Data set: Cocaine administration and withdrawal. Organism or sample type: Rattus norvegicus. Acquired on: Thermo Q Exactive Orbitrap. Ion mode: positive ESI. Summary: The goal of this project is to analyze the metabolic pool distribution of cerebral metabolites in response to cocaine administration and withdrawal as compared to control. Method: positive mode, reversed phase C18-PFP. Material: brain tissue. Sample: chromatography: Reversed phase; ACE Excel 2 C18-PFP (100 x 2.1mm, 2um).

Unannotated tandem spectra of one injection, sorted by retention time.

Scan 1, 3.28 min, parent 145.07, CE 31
**Dominant** 85.10
**Major** 127.07
**Minor** 86.08 / 103.08

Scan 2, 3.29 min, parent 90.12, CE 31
**Dominant** 72.10
**Major** 61.95
**Minor** 61.13

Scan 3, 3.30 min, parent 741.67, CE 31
**Dominant** 673.58 / 682.33 / 677.31 / 669.11 / 668.39
**Major** 682.95 / 632.80 / 515.29 / 660.58 / 687.25 / 548.19 / 623.78 / 732.06 / 624.49

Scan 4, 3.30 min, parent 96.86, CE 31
**Dominant** 69.14 / 79.18
**Major** 55.00
**Minor** 81.32

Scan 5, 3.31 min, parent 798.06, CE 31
**Dominant** 568.63 / 760.48 / 735.95 / 707.20
**Major** 605.86 / 607.18 / 706.10 / 717.48 / 608.23 / 754.43 / 679.73 / 724.38 / 625.26 / 786.79

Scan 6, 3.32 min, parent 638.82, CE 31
**Dominant** 568.68 / 611.26 / 617.19 / 612.58
**Major** 613.24 / 605.89 / 625.08 / 608.15 / 595.03 / 538.36 / 627.95 / 599.51 / 605.25
**Minor** 495.42

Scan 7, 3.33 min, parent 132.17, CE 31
**Dominant** 86.23

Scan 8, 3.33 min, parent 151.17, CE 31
**Dominant** 123.08
**Major** 124.09
**Minor** 107.06 / 133.08

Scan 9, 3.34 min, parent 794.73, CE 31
**Dominant** 563.99 / 732.31 / 712.71
**Major** 755.78 / 607.15 / 706.44 / 674.69 / 600.88 / 724.17 / 781.98 / 707.30 / 777.20 / 749.83 / 728.13

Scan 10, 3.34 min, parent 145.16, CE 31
**Dominant** 85.14
**Major** 127.07
**Trace** 86.11

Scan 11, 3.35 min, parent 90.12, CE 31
**Dominant** 72.11 / 61.82
**Minor** 60.15 / 73.09

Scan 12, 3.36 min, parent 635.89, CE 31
**Dominant** 564.05 / 606.61 / 609.35 / 613.55 / 600.93
**Major** 607.31 / 625.25 / 591.66 / 595.55 / 608.50 / 605.90 / 534.95
**Minor** 596.26 / 562.73

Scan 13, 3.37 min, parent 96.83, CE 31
**Dominant** 69.00
**Major** 79.09 / 55.14
**Minor** 97.06

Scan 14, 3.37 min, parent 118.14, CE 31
**Dominant** 72.20

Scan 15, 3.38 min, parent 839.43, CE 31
**Dominant** 780.63 / 731.10
**Major** 686.35
**Minor** 781.42 / 599.30 / 687.35 / 771.27 / 732.03 / 772.13 / 717.07 / 722.05 / 681.35 / 758.34 / 569.26

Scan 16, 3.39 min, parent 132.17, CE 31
**Dominant** 86.16

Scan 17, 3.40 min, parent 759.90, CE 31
**Dominant** 701.56 / 593.88 / 583.33 / 387.18
**Major** 594.48 / 649.10 / 658.02 / 742.63 / 584.44 / 696.38
**Minor** 692.73 / 741.83 / 330.18 / 751.10

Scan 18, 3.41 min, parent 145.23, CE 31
**Dominant** 85.11
**Major** 127.05
**Minor** 86.16 / 103.12

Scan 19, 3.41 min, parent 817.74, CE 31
**Dominant** 758.59 / 583.35 / 319.13
**Major** 800.26 / 387.20 / 759.75 / 799.39 / 447.16
**Minor** 658.02 / 584.26 / 696.51 / 808.10 / 330.27 / 593.96

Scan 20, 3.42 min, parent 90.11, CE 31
**Dominant** 72.08
**Major** 62.05 / 61.21
**Minor** 73.01
**Trace** 90.09

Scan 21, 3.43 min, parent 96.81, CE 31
**Dominant** 69.17 / 55.09 / 79.12
**Major** 97.17
**Minor** 68.38 / 82.14 / 64.96
**Trace** 67.15

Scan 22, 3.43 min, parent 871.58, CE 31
**Dominant** 518.06 / 846.38 / 824.45
**Major** 783.32 / 684.89 / 850.67 / 820.29 / 665.68 / 825.20 / 821.30 / 644.85 / 701.62 / 800.94 / 595.51

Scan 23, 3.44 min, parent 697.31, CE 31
**Dominant** 660.02
**Minor** 665.36 / 595.50 / 666.03 / 661.39 / 645.03 / 517.98 / 646.29 / 666.85 / 513.25
**Trace** 414.24 / 637.09 / 495.10 / 639.92

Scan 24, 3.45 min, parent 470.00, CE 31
**Dominant** 452.19 / 396.24 / 451.34
**Major** 423.14 / 425.19 / 424.03 / 440.78 / 441.47 / 385.23 / 395.58 / 454.46 / 368.46 / 313.28 / 367.22

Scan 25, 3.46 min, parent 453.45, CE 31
**Dominant** 435.36
**Major** 436.42
**Minor** 209.15 / 336.25 / 226.26

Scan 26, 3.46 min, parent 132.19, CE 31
**Dominant** 86.15

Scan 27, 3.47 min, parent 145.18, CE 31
**Dominant** 85.10
**Major** 127.04
**Minor** 86.07
**Trace** 103.15

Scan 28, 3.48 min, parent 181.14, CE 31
**Dominant** 134.12 / 133.10
**Major** 135.11

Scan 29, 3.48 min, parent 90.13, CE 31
**Dominant** 72.06
**Major** 62.11
**Minor** 61.50 / 73.18 / 60.85

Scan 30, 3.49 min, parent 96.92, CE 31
**Dominant** 55.18 / 69.17
**Major** 68.34 / 67.20 / 97.14
**Minor** 79.04

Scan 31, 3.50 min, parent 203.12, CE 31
**Dominant** 159.14
**Major** 185.11
**Minor** 156.13 / 157.77 / 171.09 / 143.07 / 184.17 / 144.19
**Trace** 111.25 / 160.03 / 174.32

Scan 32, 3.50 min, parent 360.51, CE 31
**Dominant** 312.24 / 313.20 / 311.24
**Major** 341.23 / 342.30 / 276.31
**Minor** 303.28 / 340.17 / 299.22 / 301.35 / 314.29 / 316.20 / 331.02 / 275.15

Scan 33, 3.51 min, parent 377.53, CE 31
**Dominant** 360.27 / 334.21 / 268.16 / 333.16 / 269.20 / 359.20
**Major** 349.17 / 358.36 / 332.19 / 330.28 / 331.34 / 377.20 / 288.32 / 335.31

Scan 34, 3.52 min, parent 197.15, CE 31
**Dominant** 124.08
**Major** 178.14
**Minor** 164.12 / 179.11 / 180.17 / 163.15 / 168.19 / 170.21 / 165.01 / 138.21 / 154.15 / 166.20 / 169.17 / 150.18

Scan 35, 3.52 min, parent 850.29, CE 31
**Dominant** 752.09 / 784.87 / 785.65
**Major** 775.63 / 831.99 / 631.76 / 837.51 / 806.05 / 723.81 / 809.38 / 779.12 / 810.07 / 776.37
**Minor** 828.62

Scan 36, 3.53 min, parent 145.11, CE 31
**Dominant** 85.12
**Major** 127.02
**Minor** 86.08
**Trace** 103.14

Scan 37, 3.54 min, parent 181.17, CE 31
**Dominant** 134.14 / 133.14
**Major** 135.11
**Trace** 149.06

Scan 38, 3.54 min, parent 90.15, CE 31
**Dominant** 72.13 / 61.98
**Minor** 60.91 / 73.18

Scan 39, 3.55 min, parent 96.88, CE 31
**Dominant** 79.23 / 69.15
**Major** 55.09
**Minor** 97.18 / 67.41 / 69.89

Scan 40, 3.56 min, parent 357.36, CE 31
**Dominant** 348.59 / 340.19

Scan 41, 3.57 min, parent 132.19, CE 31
**Dominant** 86.12

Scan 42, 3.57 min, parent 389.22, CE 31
**Dominant** 313.22 / 371.28
**Major** 325.25
**Minor** 372.28 / 343.21 / 314.28 / 370.34 / 312.19 / 326.21
**Trace** 324.25 / 344.25

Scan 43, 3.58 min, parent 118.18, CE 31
**Dominant** 72.10

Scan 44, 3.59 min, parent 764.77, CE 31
**Dominant** 608.37 / 685.14 / 708.59
**Major** 718.05 / 645.03 / 750.15 / 609.40 / 709.36
**Minor** 701.58 / 452.49 / 678.60 / 707.27 / 304.83 / 737.65

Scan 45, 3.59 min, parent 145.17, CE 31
**Dominant** 85.10 / 127.03
**Minor** 86.09
**Trace** 103.10 / 99.09

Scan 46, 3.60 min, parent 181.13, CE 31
**Dominant** 134.11 / 133.07
**Major** 135.12
**Minor** 148.97

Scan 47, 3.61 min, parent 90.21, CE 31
**Dominant** 72.08
**Major** 62.11 / 61.39
**Minor** 73.18

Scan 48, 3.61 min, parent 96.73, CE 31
**Dominant** 69.08
**Major** 55.13 / 79.11
**Minor** 67.94

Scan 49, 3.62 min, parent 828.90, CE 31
**Dominant** 803.21
**Major** 781.52 / 753.14 / 812.76 / 707.88
**Minor** 812.01 / 798.80 / 712.24 / 810.89 / 647.41
**Trace** 780.89 / 783.21

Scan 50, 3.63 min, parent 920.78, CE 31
**Dominant** 852.94 / 823.33 / 853.56
**Major** 785.67 / 890.86
**Minor** 500.36 / 891.54 / 910.29 / 881.80 / 909.31 / 827.01 / 817.60
**Trace** 854.83 / 829.59

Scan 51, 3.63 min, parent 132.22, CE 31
**Dominant** 86.11

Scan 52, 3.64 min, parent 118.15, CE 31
**Dominant** 72.10

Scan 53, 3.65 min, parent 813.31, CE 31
**Dominant** 802.60
**Major** 799.02 / 786.90 / 790.80 / 800.29 / 789.89 / 783.24 / 780.40 / 797.74
**Minor** 796.96 / 781.48 / 792.13 / 801.37 / 777.00

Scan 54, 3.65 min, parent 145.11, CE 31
**Dominant** 85.11 / 127.04
**Minor** 86.19 / 103.09

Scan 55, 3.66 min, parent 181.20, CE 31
**Dominant** 134.13 / 133.17
**Major** 135.12
**Minor** 149.04

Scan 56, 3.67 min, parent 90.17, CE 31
**Dominant** 72.11 / 61.82
**Minor** 61.05
**Trace** 73.07

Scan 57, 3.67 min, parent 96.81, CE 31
**Dominant** 68.97
**Major** 79.02 / 55.19

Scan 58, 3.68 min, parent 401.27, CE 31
**Dominant** 392.68 / 384.23

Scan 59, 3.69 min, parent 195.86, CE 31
**Dominant** 163.89
**Minor** 178.07 / 177.07
**Trace** 154.06

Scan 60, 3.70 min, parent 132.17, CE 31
**Dominant** 86.11

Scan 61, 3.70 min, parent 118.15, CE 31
**Dominant** 72.11

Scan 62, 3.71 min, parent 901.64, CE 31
**Dominant** 784.87 / 752.30 / 872.24 / 775.59 / 723.69 / 785.51
**Major** 786.55 / 843.70 / 851.21 / 751.68 / 796.03 / 625.79 / 872.85 / 814.77

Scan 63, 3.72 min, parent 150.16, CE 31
**Dominant** 132.09 / 131.10
**Major** 133.17 / 150.17 / 107.10
**Minor** 123.21 / 122.16 / 130.06 / 121.11

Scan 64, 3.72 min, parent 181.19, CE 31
**Dominant** 134.16 / 133.16
**Major** 135.11
**Minor** 148.96

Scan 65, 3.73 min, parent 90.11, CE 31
**Dominant** 72.09
**Major** 61.69
**Trace** 73.21

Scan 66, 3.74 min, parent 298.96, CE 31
**Dominant** 150.11

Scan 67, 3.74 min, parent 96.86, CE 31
**Dominant** 69.11 / 78.91 / 55.17
**Minor** 96.96

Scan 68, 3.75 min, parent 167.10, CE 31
**Dominant** 120.13 / 134.97
**Major** 121.10
**Minor** 150.10 / 149.07 / 138.10 / 139.08
**Trace** 123.21 / 148.07

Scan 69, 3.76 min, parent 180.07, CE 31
**Dominant** 163.15 / 133.16 / 134.12
**Major** 161.12
**Minor** 132.21 / 162.23 / 135.21
**Trace** 121.10

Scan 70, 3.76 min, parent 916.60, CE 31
**Dominant** 800.23 / 848.64 / 707.27
**Major** 843.02 / 849.32 / 690.25 / 744.23 / 689.25 / 835.10 / 743.37 / 885.72 / 579.13
**Minor** 849.95 / 698.75

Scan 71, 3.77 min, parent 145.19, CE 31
**Dominant** 85.13
**Major** 127.05
**Trace** 86.15

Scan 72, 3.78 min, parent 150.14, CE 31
**Dominant** 132.07 / 131.09 / 123.17
**Major** 133.11 / 120.98 / 122.17
**Minor** 150.10 / 130.10 / 104.16 / 107.10

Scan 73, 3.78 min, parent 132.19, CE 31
**Dominant** 86.10

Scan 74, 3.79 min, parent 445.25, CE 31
**Dominant** 428.23
**Major** 436.64
**Minor** 295.48 / 273.52 / 251.48
**Trace** 229.66

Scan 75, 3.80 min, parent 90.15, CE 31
**Dominant** 72.13
**Major** 61.89
**Minor** 73.16 / 60.84

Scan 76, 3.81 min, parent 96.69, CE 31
**Dominant** 79.14 / 69.10
**Major** 54.75 / 96.95 / 55.38
**Minor** 88.21 / 70.20 / 67.24

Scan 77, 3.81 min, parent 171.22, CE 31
**Dominant** 89.10
**Minor** 72.15

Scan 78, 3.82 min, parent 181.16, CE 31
**Dominant** 134.14 / 133.17
**Major** 135.12
**Minor** 149.07

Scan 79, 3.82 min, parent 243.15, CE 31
**Dominant** 172.09 / 198.06 / 200.06
**Major** 225.89
**Minor** 243.10 / 216.05 / 199.19 / 173.17 / 201.09

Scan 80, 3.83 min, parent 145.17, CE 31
**Dominant** 85.12 / 127.09
**Minor** 86.18
**Trace** 99.12 / 103.09

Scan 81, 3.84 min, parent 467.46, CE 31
**Dominant** 450.28
**Major** 458.69
**Minor** 273.62 / 251.63 / 229.66 / 295.40 / 317.48 / 436.91
**Trace** 414.73

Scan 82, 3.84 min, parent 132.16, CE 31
**Dominant** 86.12

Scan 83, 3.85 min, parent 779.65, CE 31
**Dominant** 726.97
**Major** 682.87 / 678.70
**Minor** 739.30 / 710.15 / 635.70 / 761.76 / 752.06 / 602.65
**Trace** 762.56 / 710.81

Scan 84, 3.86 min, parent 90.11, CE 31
**Dominant** 72.12
**Major** 61.80
**Trace** 73.19

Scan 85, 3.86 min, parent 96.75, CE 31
**Dominant** 69.05 / 79.16 / 55.14
**Major** 67.72

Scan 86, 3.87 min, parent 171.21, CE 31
**Dominant** 89.10
**Minor** 153.11 / 125.10 / 72.18
**Trace** 124.06 / 154.19 / 152.22 / 135.06

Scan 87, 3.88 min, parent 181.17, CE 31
**Dominant** 134.15 / 133.14
**Major** 135.09
**Minor** 148.95

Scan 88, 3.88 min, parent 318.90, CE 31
**Dominant** 300.03 / 301.20 / 272.20
**Major** 302.27 / 141.13
**Minor** 273.22 / 290.19 / 188.18 / 286.00 / 287.18 / 151.20 / 276.20 / 262.29 / 219.17

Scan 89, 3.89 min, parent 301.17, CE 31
**Dominant** 134.14 / 133.15
**Minor** 271.19

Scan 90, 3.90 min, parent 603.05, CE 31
**Dominant** 302.12
**Major** 303.19 / 301.11
**Minor** 585.45 / 559.12 / 508.41 / 435.25 / 583.50 / 586.48 / 272.65 / 557.42 / 582.60 / 490.31 / 572.38

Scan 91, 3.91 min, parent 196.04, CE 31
**Dominant** 150.07
**Minor** 164.03 / 163.05
